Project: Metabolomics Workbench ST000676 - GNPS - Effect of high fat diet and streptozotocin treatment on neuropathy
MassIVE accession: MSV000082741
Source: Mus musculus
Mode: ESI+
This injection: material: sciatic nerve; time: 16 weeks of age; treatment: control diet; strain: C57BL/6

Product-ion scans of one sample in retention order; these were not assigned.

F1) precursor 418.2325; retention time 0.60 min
69.038:27 107.086:27 118.071:21 119.085:971 120.088:999 121.092:227 122.097:60 129.053:35 131.054:25 133.065:47 135.079:114 136.082:52 137.085:40 187.113:34 256.967:24 267.122:38 281.136:21 283.176:21 284.142:56 298.126:43 337.187:41 365.226:21 383.222:55 383.245:51 401.155:25 401.203:153 401.250:30 401.347:30

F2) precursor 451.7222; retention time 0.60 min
229.002:952 331.125:87 416.315:293 435.170:999

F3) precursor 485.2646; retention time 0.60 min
71.062:385 98.973:9 124.985:8 185.010:34 245.039:8 284.170:13 365.092:13 424.972:14 425.122:91 468.343:39 485.265:999

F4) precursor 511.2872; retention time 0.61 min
97.076:250 437.191:241 453.164:999 494.205:29

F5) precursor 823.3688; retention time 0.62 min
409.159:231 437.192:999 453.162:21 823.367:389

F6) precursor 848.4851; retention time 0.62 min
119.085:139 120.088:55 135.079:39 281.137:62 282.140:53 415.210:697 416.214:999 417.217:657 432.237:377 433.240:552 434.244:386

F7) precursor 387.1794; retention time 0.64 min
69.035:17 77.039:15 79.055:17 93.070:23 105.070:719 119.048:27 121.064:127 129.053:22 133.063:14 147.065:29 175.014:71 267.122:75 275.063:24 281.101:29 331.129:253 369.170:34 387.183:999

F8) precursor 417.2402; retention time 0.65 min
91.055:21 107.085:22 119.085:999 120.089:658 121.092:174 135.080:86 136.083:56 137.086:20 282.140:21 283.145:33 297.123:23 399.210:22

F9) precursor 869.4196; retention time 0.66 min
453.166:559 454.170:761 455.167:999

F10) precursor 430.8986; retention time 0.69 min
107.085:26 119.086:146 120.086:76 127.037:21 129.051:37 133.064:999 134.067:29 135.079:63 151.082:53 263.129:38 264.132:40 279.122:200 280.117:46 281.132:47 297.134:940 329.008:120 395.183:40 396.185:75 413.200:133 414.198:267 415.215:252

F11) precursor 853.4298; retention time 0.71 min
437.193:682 438.197:999 439.200:657

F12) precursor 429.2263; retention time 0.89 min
59.062:167 59.074:42 83.048:84 88.111:41 91.057:52 105.073:62 107.088:63 115.054:44 119.085:999 133.069:78 133.100:755 135.080:136 147.068:66 149.092:102 227.053:61 257.055:44 281.151:46 295.104:35 313.120:896 314.137:36 351.126:38 369.153:39 369.184:868 369.237:118 383.335:133 420.778:28

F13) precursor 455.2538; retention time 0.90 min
59.062:328 455.253:999

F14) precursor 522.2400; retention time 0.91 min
105.069:100 119.048:72 260.989:27 265.106:101 337.025:83 385.163:170 393.088:352 399.142:35 437.187:37 449.148:999 505.221:726 522.245:594

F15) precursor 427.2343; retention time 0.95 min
59.062:152 85.100:7 89.062:17 119.086:106 133.061:12 133.086:16 135.081:8 159.073:8 177.121:6 185.108:7 260.234:9 262.986:7 263.132:7 283.177:12 284.175:19 284.189:7 285.237:9 286.250:34 308.952:10 315.251:6 329.116:16 344.983:20 365.209:8 409.205:7 409.313:24 410.294:22 410.324:129 427.234:999

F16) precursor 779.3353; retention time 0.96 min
365.136:541 381.109:29 437.192:999 779.339:369

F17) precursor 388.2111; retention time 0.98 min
88.113:15 89.062:12 105.069:15 111.045:11 129.052:31 133.061:15 134.064:12 157.103:20 163.075:48 175.019:32 185.131:46 201.126:13 203.141:13 221.156:30 231.072:17 241.172:14 259.195:25 315.135:120 321.241:17 335.211:14 343.143:17 343.157:17 353.219:27 371.108:17 371.201:197 371.274:20 371.316:83 388.211:999

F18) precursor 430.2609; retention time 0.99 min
88.078:18 88.113:694 119.084:20 120.088:15 133.065:327 133.101:14 233.120:15 251.126:397 279.125:42 367.199:19 385.203:62 395.185:16 395.349:27 413.201:170 413.239:30 430.256:999

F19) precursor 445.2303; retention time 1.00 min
59.063:152 102.129:26 103.087:17 103.131:34 119.088:47 120.086:7 163.079:8 202.958:28 220.964:16 220.977:12 237.167:8 343.123:6 344.135:29 385.084:7 385.195:24 385.242:23 396.188:15 400.217:13 400.236:20 428.214:131 445.236:999

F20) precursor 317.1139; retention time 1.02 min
57.071:12 71.087:14 83.087:14 141.126:13 162.135:14 213.238:14 236.242:15 246.230:43 254.257:32 256.961:65 257.189:20 257.264:49 263.237:14 264.241:74 281.245:67 282.250:567 299.152:14 299.258:40 300.262:273 317.114:999

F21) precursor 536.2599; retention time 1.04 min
105.071:121 111.041:21 119.082:31 121.066:40 129.055:23 132.137:23 133.066:187 185.100:20 260.997:34 279.123:196 281.054:70 337.017:28 393.086:94 395.107:42 399.183:493 449.152:214 451.156:46 454.178:63 501.386:28 503.106:24 519.160:24 519.239:999 536.265:816

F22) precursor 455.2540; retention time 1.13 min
59.062:461 263.121:19 283.276:15 314.240:45 337.220:28 395.122:9 395.160:26 414.278:24 437.289:10 455.254:999

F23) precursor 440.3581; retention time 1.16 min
57.071:9 85.105:15 88.112:15 89.060:54 119.086:14 133.087:69 177.111:29 180.974:11 185.184:11 195.123:11 229.209:37 239.142:10 283.175:216 299.256:19 311.123:25 339.249:12 379.310:18 380.245:9 423.202:29 423.328:423 423.458:23 440.353:999

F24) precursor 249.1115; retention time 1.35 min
79.056:24 99.047:26 105.071:121 107.084:22 133.064:999 151.079:28 166.138:24 219.132:23 234.136:20 249.112:376

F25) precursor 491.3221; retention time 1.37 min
104.107:15 166.063:15 184.072:70 205.042:16 223.050:40 271.205:32 279.113:49 279.123:12 319.054:24 319.065:15 335.183:65 375.112:160 431.176:578 432.184:14 491.322:999

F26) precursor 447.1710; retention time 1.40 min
59.063:43 83.049:17 135.080:13 141.161:18 147.118:47 149.028:28 161.035:63 223.051:54 259.029:31 267.164:345 279.110:39 281.133:19 285.179:19 327.182:238 327.226:21 335.031:21 335.047:46 364.975:22 387.247:90 388.235:52 388.261:190 391.090:38 391.115:157 391.138:34 412.310:23 430.307:32 430.332:24 447.170:999

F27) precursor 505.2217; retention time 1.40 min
59.063:147 74.098:25 116.053:19 119.084:19 148.027:28 163.150:22 337.121:32 362.271:50 363.290:56 398.863:35 431.130:85 432.149:36 444.901:49 446.218:25 446.251:49 487.296:13 488.184:51 488.201:109 488.240:13 488.340:71 488.377:39 505.221:999

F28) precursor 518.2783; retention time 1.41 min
59.060:20 88.112:999 102.123:20 104.073:27 104.106:34 119.082:93 146.979:32 146.986:51 313.271:222 381.307:117 415.202:118 415.226:81 457.834:57 459.249:392 477.137:29 501.257:60 501.282:30

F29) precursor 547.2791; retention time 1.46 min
59.062:55 89.058:9 119.086:48 133.082:14 134.089:10 165.086:8 177.110:17 178.114:7 184.074:40 209.116:8 210.125:10 247.206:16 248.201:9 269.172:8 291.229:9 292.234:30 335.254:11 336.267:20 383.141:25 404.220:17 404.237:38 424.318:11 427.138:13 529.371:19 530.267:17 530.290:10 530.377:256 547.276:999

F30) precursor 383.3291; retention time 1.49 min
81.071:13 119.085:44 121.100:9 133.067:7 133.107:9 135.120:15 157.097:12 211.144:9 239.183:8 247.242:23 249.150:28 282.140:42 285.253:7 301.142:333 323.122:7 323.195:15 342.180:13 365.179:8 365.322:15 383.330:999
